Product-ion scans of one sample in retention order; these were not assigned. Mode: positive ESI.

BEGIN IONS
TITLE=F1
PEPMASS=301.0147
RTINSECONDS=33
107.058 10
108.067 20
128.071 5
159.077 5
169.062 9
170.068 4
184.072 5
185.082 52
186.088 100
187.091 16
204.031 16
206.029 4
219.042 9
221.057 53
222.061 9
223.055 17
END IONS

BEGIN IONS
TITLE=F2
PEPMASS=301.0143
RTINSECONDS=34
107.059 14
108.067 21
128.069 5
159.078 5
169.064 10
170.070 6
184.073 4
185.081 50
186.088 100
187.090 13
204.032 14
206.027 7
219.043 10
221.057 57
222.060 13
223.054 26
END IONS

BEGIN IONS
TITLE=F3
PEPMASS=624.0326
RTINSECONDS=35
393.969 5
477.987 5
540.005 12
622.029 100
END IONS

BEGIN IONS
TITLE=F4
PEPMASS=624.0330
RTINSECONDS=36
477.989 5
540.005 14
558.015 5
622.029 100
END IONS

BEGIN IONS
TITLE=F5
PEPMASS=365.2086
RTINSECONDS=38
106.056 19
138.053 19
141.101 54
147.113 42
157.097 34
167.078 19
169.098 17
173.126 18
180.021 20
185.167 24
189.989 21
192.993 21
205.079 20
217.133 17
221.054 23
226.113 20
234.155 17
245.118 19
247.113 19
256.130 29
259.143 17
262.138 100
281.128 18
284.121 26
293.849 24
319.198 24
333.171 46
354.812 18
END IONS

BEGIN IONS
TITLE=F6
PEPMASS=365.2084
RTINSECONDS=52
129.102 42
130.085 35
139.087 14
141.099 27
147.113 35
157.096 66
159.075 19
165.094 10
169.097 18
185.091 100
185.162 48
195.072 11
197.052 14
209.093 27
210.123 12
212.136 17
213.161 34
226.115 14
238.117 15
244.127 41
262.140 74
268.027 11
283.139 14
284.123 26
285.123 16
302.129 12
319.190 19
333.175 51
END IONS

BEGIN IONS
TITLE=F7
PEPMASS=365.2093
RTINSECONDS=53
127.086 19
129.101 74
130.085 85
139.083 23
141.100 48
147.110 88
155.078 18
157.096 97
167.076 43
169.096 64
169.133 15
184.110 15
185.091 57
185.164 65
186.096 18
195.072 36
198.123 19
212.138 17
213.151 18
226.118 23
238.118 24
244.126 16
262.137 100
263.140 20
284.122 84
302.134 26
333.176 51
334.177 18
END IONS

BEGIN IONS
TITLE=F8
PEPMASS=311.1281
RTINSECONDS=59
105.066 9
114.090 17
129.106 9
144.027 10
150.055 16
150.978 12
152.037 49
158.063 10
159.059 23
168.009 9
170.027 9
170.048 32
186.020 18
188.058 20
197.868 9
198.042 100
198.094 26
199.041 16
205.005 9
206.071 9
216.053 82
221.038 9
234.063 31
245.123 11
265.118 16
281.095 19
282.098 11
299.103 19
END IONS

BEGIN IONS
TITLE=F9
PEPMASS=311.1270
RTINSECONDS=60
96.078 11
114.091 31
142.067 16
150.055 19
152.037 53
154.976 12
156.897 9
159.061 41
170.048 56
186.019 16
188.059 10
198.041 100
198.093 55
199.044 13
200.041 9
204.032 10
206.069 14
206.098 14
207.097 13
208.096 12
214.019 15
216.053 100
234.063 26
280.079 12
281.095 24
297.103 11
299.101 38
300.109 12
END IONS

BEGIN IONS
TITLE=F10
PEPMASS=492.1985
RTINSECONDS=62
152.038 9
170.047 15
172.044 100
173.048 9
188.057 10
190.054 66
190.087 6
191.057 14
208.065 37
209.068 6
265.121 45
266.029 29
266.122 7
267.029 7
283.130 65
284.040 53
284.133 7
285.127 84
286.128 12
299.099 6
301.142 11
302.051 32
303.139 49
304.139 7
379.114 44
380.117 10
397.123 31
398.123 6
END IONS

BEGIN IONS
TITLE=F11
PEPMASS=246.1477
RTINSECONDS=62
96.080 13
114.091 9
133.065 21
136.072 82
140.996 4
142.069 36
144.063 4
151.074 100
152.038 45
153.042 5
153.072 4
160.079 38
161.083 4
168.030 4
170.048 59
171.049 6
176.938 5
188.059 32
190.109 5
199.110 14
200.105 4
205.986 5
206.069 9
END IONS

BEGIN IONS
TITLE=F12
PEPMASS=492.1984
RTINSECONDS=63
136.071 6
152.035 10
170.047 10
172.043 100
173.046 6
188.062 4
190.054 60
191.057 11
208.064 33
209.062 4
265.121 27
265.988 5
266.030 32
266.124 6
267.034 5
283.133 49
284.041 45
284.136 5
285.045 5
285.128 54
286.135 6
301.142 18
302.050 29
303.138 37
304.145 8
379.112 41
397.124 20
398.127 5
END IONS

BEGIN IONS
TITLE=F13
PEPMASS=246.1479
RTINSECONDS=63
96.081 8
96.937 5
114.029 4
114.089 13
133.064 25
136.071 81
140.008 4
142.069 37
149.905 4
150.934 7
151.074 100
152.037 54
153.040 8
153.066 7
154.083 5
157.999 4
160.079 22
168.035 6
170.023 5
170.047 78
171.050 9
174.992 4
180.924 5
188.058 27
189.060 5
190.102 7
199.114 13
206.066 11
END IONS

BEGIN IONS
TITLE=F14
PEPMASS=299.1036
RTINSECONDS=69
96.077 10
101.965 9
102.090 10
110.970 9
114.089 13
133.064 12
140.076 10
142.068 17
142.973 10
151.073 100
155.035 9
160.080 25
167.001 17
170.047 13
173.094 12
176.904 9
185.014 12
188.014 12
188.056 17
199.108 9
231.018 12
246.170 9
247.879 9
265.120 15
279.074 10
283.103 9
283.134 17
299.107 11
END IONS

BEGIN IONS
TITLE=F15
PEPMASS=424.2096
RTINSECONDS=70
152.037 8
170.047 6
188.057 5
198.043 100
199.047 6
216.053 82
217.058 8
234.064 16
311.127 18
329.137 4
END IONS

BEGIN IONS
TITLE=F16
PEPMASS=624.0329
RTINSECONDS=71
477.987 7
540.004 14
558.015 5
622.029 100
END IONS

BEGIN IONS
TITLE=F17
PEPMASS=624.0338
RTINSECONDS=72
393.970 5
455.988 4
477.987 5
540.005 13
558.015 5
622.029 100
END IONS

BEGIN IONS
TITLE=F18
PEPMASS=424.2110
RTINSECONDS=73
170.047 11
198.043 100
199.048 7
200.041 5
216.053 91
217.056 10
234.064 14
262.141 4
311.128 19
312.139 6
329.137 8
END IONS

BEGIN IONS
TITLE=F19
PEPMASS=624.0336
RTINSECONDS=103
477.988 6
540.006 12
558.016 5
622.029 100
END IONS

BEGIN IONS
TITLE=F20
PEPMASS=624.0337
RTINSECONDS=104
477.988 5
540.005 14
558.016 5
622.029 100
END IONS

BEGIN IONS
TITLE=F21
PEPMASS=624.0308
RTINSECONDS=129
393.969 4
477.988 6
540.005 13
558.014 5
622.029 100
END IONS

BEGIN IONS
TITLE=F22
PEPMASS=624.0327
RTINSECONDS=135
393.968 5
475.991 4
477.988 6
540.005 14
558.016 4
622.029 100
END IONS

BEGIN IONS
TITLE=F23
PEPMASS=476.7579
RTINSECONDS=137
110.070 100
129.103 25
130.086 26
138.066 12
164.118 20
166.061 79
178.133 18
199.106 23
209.138 28
220.106 27
221.111 12
223.157 21
227.102 25
237.134 71
240.135 16
251.148 27
258.144 40
276.155 25
290.161 27
291.168 14
316.180 15
328.153 15
350.218 20
352.198 15
356.144 23
387.186 13
427.221 43
427.732 15
END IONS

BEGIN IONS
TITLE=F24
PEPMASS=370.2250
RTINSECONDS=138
107.078 18
110.071 100
111.073 32
112.085 28
129.063 41
129.100 74
130.082 27
155.091 88
157.088 18
161.130 21
167.079 28
169.097 23
169.128 19
177.036 19
196.147 25
197.127 32
221.102 31
228.197 18
231.089 21
244.164 25
249.096 36
257.093 18
262.145 17
266.125 35
276.153 29
344.172 37
361.203 18
362.198 27
END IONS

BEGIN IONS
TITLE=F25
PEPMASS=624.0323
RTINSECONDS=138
477.988 6
540.005 14
622.029 100
END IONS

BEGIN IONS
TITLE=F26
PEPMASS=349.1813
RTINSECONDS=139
46.989 7
117.070 6
120.077 7
124.996 6
129.103 12
130.083 6
130.101 6
136.036 6
137.083 10
152.037 6
153.000 6
158.085 8
161.002 7
175.114 11
179.172 7
181.079 7
183.150 7
211.108 6
226.150 8
237.953 6
244.955 6
258.107 6
272.173 7
281.170 6
309.153 6
319.070 7
321.218 8
349.181 100
END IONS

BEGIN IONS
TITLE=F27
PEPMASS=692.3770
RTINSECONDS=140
129.101 20
130.051 14
141.099 34
169.096 73
187.067 18
195.072 32
213.085 28
240.132 85
241.080 29
241.139 18
259.087 20
283.174 15
300.114 14
311.169 25
316.112 18
324.120 16
332.137 21
337.183 15
342.127 100
343.129 15
360.136 24
408.220 20
413.167 24
471.333 16
479.260 17
539.999 14
583.344 16
619.362 12
END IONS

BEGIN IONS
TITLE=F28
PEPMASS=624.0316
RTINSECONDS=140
477.988 7
540.005 13
558.014 4
622.028 100
END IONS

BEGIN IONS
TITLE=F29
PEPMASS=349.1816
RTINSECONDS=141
113.068 7
126.128 7
129.104 10
130.087 8
131.065 6
147.110 13
158.001 7
159.101 7
167.083 9
173.125 15
175.026 11
175.115 7
182.070 9
191.057 8
196.110 10
201.126 12
208.108 6
209.090 7
215.094 7
239.126 8
255.905 7
260.874 7
269.089 7
270.191 7
274.167 6
279.974 7
339.140 7
349.183 100
END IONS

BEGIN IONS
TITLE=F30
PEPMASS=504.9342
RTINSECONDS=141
102.054 17
125.071 36
129.065 21
129.101 100
130.085 27
147.111 27
157.095 26
171.111 15
183.148 55
193.131 41
195.075 37
211.144 15
212.102 21
213.122 15
215.138 26
216.133 35
220.145 17
221.128 47
240.097 34
240.133 25
258.144 36
266.148 45
276.154 32
291.133 52
308.158 44
325.187 17
387.186 20
442.229 15
END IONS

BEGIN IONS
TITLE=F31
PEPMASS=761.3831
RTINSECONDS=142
141.101 11
169.096 32
195.074 15
213.087 22
240.132 44
241.080 30
259.090 12
283.176 9
311.171 13
316.114 10
324.116 9
337.185 14
342.129 100
343.129 31
360.139 29
408.225 13
413.166 68
426.235 10
431.175 19
444.243 30
445.243 14
479.257 11
541.296 26
545.797 13
547.303 9
612.336 31
613.337 12
647.351 9
END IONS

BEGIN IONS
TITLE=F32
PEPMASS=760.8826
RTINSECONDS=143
141.102 21
169.096 37
195.074 12
213.086 41
240.132 60
241.081 32
259.091 19
311.169 14
316.112 14
324.116 11
337.185 18
342.128 100
343.129 20
360.140 39
361.142 13
408.223 11
413.165 57
414.172 15
426.233 11
431.176 13
444.243 44
462.253 10
479.261 13
541.296 19
545.797 18
612.332 28
613.335 15
683.370 10
END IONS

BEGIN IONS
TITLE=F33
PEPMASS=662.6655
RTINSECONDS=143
129.062 18
129.102 31
155.084 24
159.074 21
172.106 31
183.149 58
184.149 31
195.070 31
200.100 19
211.141 21
212.102 50
213.101 39
216.132 22
221.126 28
226.120 22
243.131 18
266.146 100
307.176 24
308.160 31
313.159 22
325.186 64
328.194 18
342.138 19
387.189 23
414.224 18
480.203 20
577.293 21
622.021 19
END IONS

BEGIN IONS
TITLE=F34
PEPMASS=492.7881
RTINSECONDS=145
129.101 100
129.124 23
130.047 23
133.059 31
136.074 48
141.064 20
147.112 18
159.110 82
167.082 18
169.132 59
183.075 51
187.106 44
201.082 73
228.170 23
244.130 31
245.110 21
251.105 21
254.148 48
262.139 55
282.145 67
285.158 24
293.681 19
300.155 62
371.194 21
372.198 19
390.237 50
436.255 18
489.305 19
END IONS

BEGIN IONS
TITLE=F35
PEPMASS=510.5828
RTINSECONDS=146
102.054 16
110.070 68
119.048 10
136.075 100
137.079 8
157.132 13
158.091 13
173.091 19
175.117 50
181.107 18
201.085 19
209.101 23
215.137 12
227.101 8
248.113 21
258.107 11
266.124 26
269.124 14
287.133 15
304.160 18
337.196 26
365.191 21
408.234 9
417.243 22
436.226 13
488.281 42
489.283 10
493.248 9
END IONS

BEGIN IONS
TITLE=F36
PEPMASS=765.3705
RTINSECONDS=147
110.070 72
157.099 21
175.117 42
181.106 26
185.124 13
209.101 43
240.134 16
266.122 40
280.138 17
337.159 13
337.196 70
342.128 44
365.191 44
366.197 18
367.167 15
408.231 28
413.165 17
433.246 19
436.229 39
437.233 14
488.277 27
622.291 19
651.806 26
652.307 22
688.341 13
715.840 14
745.380 16
765.367 100
END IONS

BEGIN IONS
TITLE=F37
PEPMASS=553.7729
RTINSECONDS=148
102.054 49
104.050 21
114.053 41
120.078 19
129.101 100
130.086 17
136.073 37
141.101 16
147.113 32
157.131 40
171.076 17
197.162 23
212.141 18
213.087 18
213.121 16
217.080 28
219.077 33
229.115 18
230.147 55
243.094 34
245.076 29
260.191 22
261.094 24
282.108 16
358.118 28
359.193 24
388.286 17
489.339 20
END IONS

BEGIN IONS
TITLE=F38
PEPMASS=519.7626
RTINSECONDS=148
101.070 22
113.069 18
120.081 60
129.101 100
131.081 25
141.065 70
145.061 25
157.096 19
159.076 53
185.092 33
198.087 56
199.088 15
207.112 21
214.081 16
216.096 38
232.092 16
242.116 17
259.139 21
260.194 15
269.120 20
276.168 33
277.167 15
368.190 14
374.241 36
402.208 20
420.216 17
422.721 15
515.296 21
END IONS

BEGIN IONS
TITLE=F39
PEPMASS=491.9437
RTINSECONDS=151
102.056 27
129.105 100
130.088 15
136.077 15
147.116 33
153.107 14
157.064 21
171.080 15
183.155 22
186.129 18
187.112 30
189.090 18
199.076 15
217.086 25
226.160 17
244.172 96
245.173 16
265.130 14
266.119 18
272.096 19
283.149 24
290.104 32
301.158 27
302.140 22
370.181 23
396.235 22
414.245 31
415.253 13
END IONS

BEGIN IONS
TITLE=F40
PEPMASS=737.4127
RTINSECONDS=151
129.104 100
133.065 11
147.116 14
151.098 11
183.150 14
186.126 26
196.111 13
217.087 15
226.117 11
226.155 23
244.172 67
245.176 13
283.144 18
290.104 11
301.157 32
345.142 11
352.186 11
357.260 16
396.236 30
397.233 13
414.244 27
456.326 11
459.220 12
492.805 12
513.314 15
514.320 16
527.261 11
737.423 18
END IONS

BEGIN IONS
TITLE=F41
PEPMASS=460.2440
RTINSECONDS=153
102.053 63
120.079 74
121.083 23
129.101 99
136.074 44
139.004 27
140.067 52
147.114 27
155.078 33
171.072 23
173.089 100
173.125 23
186.123 66
187.069 26
187.140 23
201.083 35
221.124 22
226.112 21
244.163 23
260.137 21
260.192 39
261.146 21
283.172 53
284.172 21
286.148 22
301.187 33
372.163 21
414.264 41
END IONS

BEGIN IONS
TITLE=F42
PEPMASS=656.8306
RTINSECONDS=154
129.099 35
157.097 14
167.077 16
171.070 14
181.058 20
184.104 14
185.087 17
200.138 13
201.088 18
212.099 100
213.088 16
227.060 14
255.115 16
261.154 19
324.111 14
325.181 37
331.156 17
348.181 37
379.225 15
385.201 17
396.255 18
424.245 15
438.148 19
461.263 14
535.805 18
569.243 25
645.344 64
646.352 25
END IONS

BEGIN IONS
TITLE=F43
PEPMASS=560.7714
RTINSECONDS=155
101.067 27
102.053 52
129.097 100
130.109 22
144.097 19
157.095 18
161.125 27
173.090 26
173.125 21
197.125 20
199.069 20
212.131 24
219.076 28
227.075 20
230.148 43
243.092 30
244.125 20
245.073 53
269.132 21
274.206 27
341.174 23
358.115 33
376.108 26
472.264 30
495.245 25
504.747 24
506.138 21
560.780 28
END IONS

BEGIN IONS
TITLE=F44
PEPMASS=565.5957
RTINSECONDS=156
102.053 9
104.050 7
120.078 10
129.099 100
130.083 10
130.103 11
147.110 21
185.088 12
187.141 6
197.124 9
201.083 10
209.088 6
213.083 31
215.135 18
219.075 6
226.115 29
240.131 27
244.126 23
247.071 7
262.134 23
344.122 13
373.169 7
405.204 6
409.202 19
415.157 7
537.293 11
538.298 6
544.197 7
END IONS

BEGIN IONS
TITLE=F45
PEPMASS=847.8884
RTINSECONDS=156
129.100 100
204.090 15
226.114 73
226.147 15
240.126 16
243.129 15
244.125 36
262.138 16
269.030 14
272.150 14
276.132 14
331.233 16
344.122 17
355.158 23
373.163 19
391.168 13
409.200 17
415.159 20
440.186 18
447.141 15
544.196 26
622.016 13
666.330 18
726.352 16
775.839 14
784.368 14
845.501 22
847.885 36
END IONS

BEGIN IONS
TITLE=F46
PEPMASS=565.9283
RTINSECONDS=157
102.053 12
110.068 8
120.078 16
127.085 12
129.099 100
130.045 9
130.082 15
130.102 12
147.110 14
173.090 7
185.089 15
187.139 7
197.124 9
201.082 11
209.087 24
213.083 23
215.132 12
219.077 11
226.115 25
240.128 20
241.132 8
244.124 13
262.137 19
344.122 19
409.201 23
410.208 8
427.188 7
537.292 10
END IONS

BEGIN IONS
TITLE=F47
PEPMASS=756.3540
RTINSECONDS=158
102.052 17
110.068 93
111.071 24
130.045 19
136.073 75
137.074 19
187.066 21
209.096 25
221.091 17
226.107 16
226.156 20
265.112 18
266.120 22
272.119 18
373.199 17
393.169 17
437.197 17
438.191 17
447.170 17
582.275 18
610.308 17
635.300 26
699.807 19
721.338 17
742.860 23
747.351 26
747.851 30
756.351 100
END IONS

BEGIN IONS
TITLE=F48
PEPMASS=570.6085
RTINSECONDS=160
129.101 100
130.105 20
144.100 27
161.130 24
169.133 18
171.114 28
173.126 23
181.083 22
183.115 18
183.148 33
185.090 38
197.127 48
198.126 18
201.089 18
201.120 26
209.090 32
213.085 66
215.140 41
219.078 25
226.116 63
240.131 45
244.131 22
258.141 20
276.154 27
341.153 30
423.219 22
544.207 23
551.311 20
END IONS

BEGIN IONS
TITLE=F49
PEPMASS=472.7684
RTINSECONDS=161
110.072 39
120.079 93
123.044 23
129.102 29
143.118 27
169.131 31
173.127 40
175.121 41
187.143 23
197.126 23
211.069 24
212.102 29
215.112 35
223.154 24
231.109 23
240.134 26
242.150 27
248.137 27
251.142 26
262.148 23
271.170 23
277.158 26
299.169 53
314.178 23
328.130 24
428.261 100
429.263 33
436.223 27
END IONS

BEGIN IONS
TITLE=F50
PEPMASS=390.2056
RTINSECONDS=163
99.064 13
110.068 29
113.106 14
120.078 100
123.084 14
127.083 17
129.097 26
141.102 14
153.084 15
155.083 22
158.086 20
183.144 17
184.107 17
195.083 34
195.112 21
201.123 20
204.113 16
212.100 27
213.085 18
215.109 25
233.136 23
234.128 21
252.096 15
258.120 16
260.141 22
279.114 17
290.157 27
347.182 15
END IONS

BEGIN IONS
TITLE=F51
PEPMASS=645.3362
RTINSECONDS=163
120.078 53
129.100 32
136.072 30
155.080 35
169.128 30
171.072 42
197.123 48
217.129 100
242.107 30
243.128 28
245.123 50
246.127 25
262.149 23
285.017 38
302.146 29
310.205 24
316.163 28
329.154 25
341.150 73
345.190 29
356.162 24
361.176 26
387.195 25
442.201 46
454.256 23
628.334 23
634.345 25
635.340 33
END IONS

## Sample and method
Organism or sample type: Homo sapiens
Mass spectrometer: maXis
Method: organic extract, maXis
Material: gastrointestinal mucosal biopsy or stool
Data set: Human dataset
Keywords: Human, Gastrointestinal tract
Repository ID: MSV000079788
